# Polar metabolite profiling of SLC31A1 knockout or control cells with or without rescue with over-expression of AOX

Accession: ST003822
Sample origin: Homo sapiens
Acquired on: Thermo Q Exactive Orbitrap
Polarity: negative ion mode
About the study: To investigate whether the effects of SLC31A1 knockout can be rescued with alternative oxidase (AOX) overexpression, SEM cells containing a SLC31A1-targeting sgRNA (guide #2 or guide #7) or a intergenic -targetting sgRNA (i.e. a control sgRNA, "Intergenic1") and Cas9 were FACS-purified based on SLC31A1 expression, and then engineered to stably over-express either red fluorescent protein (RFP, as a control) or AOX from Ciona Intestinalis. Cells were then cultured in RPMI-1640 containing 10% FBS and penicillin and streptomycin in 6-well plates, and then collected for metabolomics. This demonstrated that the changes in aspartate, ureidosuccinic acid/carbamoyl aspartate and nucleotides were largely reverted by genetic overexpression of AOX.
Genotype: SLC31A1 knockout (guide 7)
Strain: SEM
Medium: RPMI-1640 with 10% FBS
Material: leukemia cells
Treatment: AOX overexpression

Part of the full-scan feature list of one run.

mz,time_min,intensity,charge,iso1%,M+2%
127.040,9.96,6.9e4,-,-,-
129.030,9.98,1.2e5,-,-,-
84.009,9.98,1.1e5,-,-,-
150.002,9.98,9.9e4,-,-,-
253.050,9.98,7.0e4,-,-,-
127.004,10.01,1.2e6,-,-,-
201.004,10.01,8.8e5,-,-,-
399.042,10.01,5.4e5,1,10,-
406.032,10.01,5.0e5,-,-,-
417.053,10.01,4.5e5,-,-,-
118.998,10.01,2.7e5,-,-,-
408.031,10.01,2.6e5,-,-,-
377.014,10.01,1.9e5,-,-,-
755.081,10.01,1.5e5,-,-,-
613.144,10.01,1.3e5,-,-,-
421.024,10.01,1.2e5,-,-,-
229.977,10.01,1.1e5,-,-,-
189.021,10.01,1.0e5,-,-,-
233.011,10.01,7.4e4,-,-,-
582.110,10.01,7.3e4,-,-,-
135.045,10.01,7.2e4,-,-,-
571.078,10.01,6.8e4,-,-,-
242.031,10.01,6.7e4,-,-,-
634.048,10.03,2.9e5,1,20,6
656.027,10.03,9.5e4,1,24,-
549.094,10.03,1.3e5,-,-,-
310.989,10.03,9.6e4,-,-,-
185.119,10.03,8.9e4,-,-,-
377.035,10.03,7.5e4,-,-,-
251.041,10.06,1.7e5,-,-,-
598.104,10.06,1.3e5,-,-,-
479.085,10.06,1.1e5,-,-,-
163.051,10.06,1.1e5,-,-,-
452.993,10.06,9.0e4,1,43,-
159.030,10.06,9.0e4,-,-,-
181.062,10.06,8.6e4,-,-,-
75.026,10.06,7.6e4,-,-,-
163.081,10.06,7.1e4,-,-,-
223.025,10.06,6.7e4,-,-,-
543.095,10.08,1.5e5,1,12,-
437.020,10.08,7.7e5,1,16,-
342.077,10.08,4.0e5,-,-,-
197.996,10.08,1.7e5,-,-,-
172.958,10.08,1.6e5,-,-,-
456.993,10.08,1.6e5,-,-,-
154.003,10.08,1.5e5,-,-,-
286.920,10.08,1.3e5,-,-,-
175.033,10.08,1.2e5,-,-,-
118.051,10.08,9.6e4,-,-,-
458.040,10.08,8.7e4,-,-,-
233.078,10.08,8.0e4,-,-,-
185.987,10.08,6.9e4,-,-,-
297.083,10.08,6.6e4,-,-,-
438.982,10.10,1.8e5,1,22,-
263.089,10.11,1.1e6,1,11,-
228.997,10.11,6.0e5,-,-,-
557.082,10.11,1.7e5,-,-,-
247.031,10.11,1.5e5,-,-,-
289.069,10.11,9.1e4,-,-,-
162.969,10.11,8.0e4,-,-,-
437.006,10.11,7.5e4,-,-,-
528.084,10.11,7.2e4,-,-,-
246.062,10.11,6.7e4,-,-,-
335.074,10.13,1.1e6,1,17,-
459.002,10.13,1.0e5,1,13,-
593.101,10.13,1.2e5,1,22,-
387.058,10.13,1.1e5,-,-,-
343.078,10.13,9.3e4,-,-,-
197.913,10.13,8.2e4,-,-,-
565.077,10.13,6.9e4,-,-,-
124.994,10.13,6.7e4,-,-,-
347.041,10.16,2.1e5,1,8,-
197.996,10.16,1.8e5,-,-,-
154.003,10.16,1.3e5,-,-,-
166.055,10.16,9.5e4,-,-,-
449.075,10.16,7.5e4,-,-,-
266.999,10.16,6.9e4,-,-,-
325.079,10.18,6.8e4,-,-,-
302.052,10.18,2.9e5,-,-,-
153.990,10.18,1.3e5,-,-,-
205.035,10.18,1.2e5,-,-,-
555.064,10.18,1.2e5,-,-,-
366.068,10.18,1.1e5,-,-,-
455.086,10.18,9.7e4,-,-,-
102.020,10.18,9.4e4,-,-,-
367.070,10.18,8.2e4,-,-,-
143.035,10.18,8.0e4,-,-,-
262.057,10.20,1.5e5,-,-,-
142.015,10.21,1.3e5,-,-,-
232.046,10.21,1.0e5,-,-,-
138.986,10.21,8.1e4,-,-,-
337.042,10.23,6.7e5,1,12,-
337.090,10.23,1.0e5,-,-,-
108.992,10.23,8.6e4,-,-,-
258.062,10.23,8.0e4,-,-,-
387.042,10.23,7.7e4,-,-,-
432.087,10.23,7.1e4,-,-,-
199.025,10.23,6.8e4,-,-,-
198.061,10.23,6.7e4,-,-,-
103.004,10.26,8.1e5,-,-,-
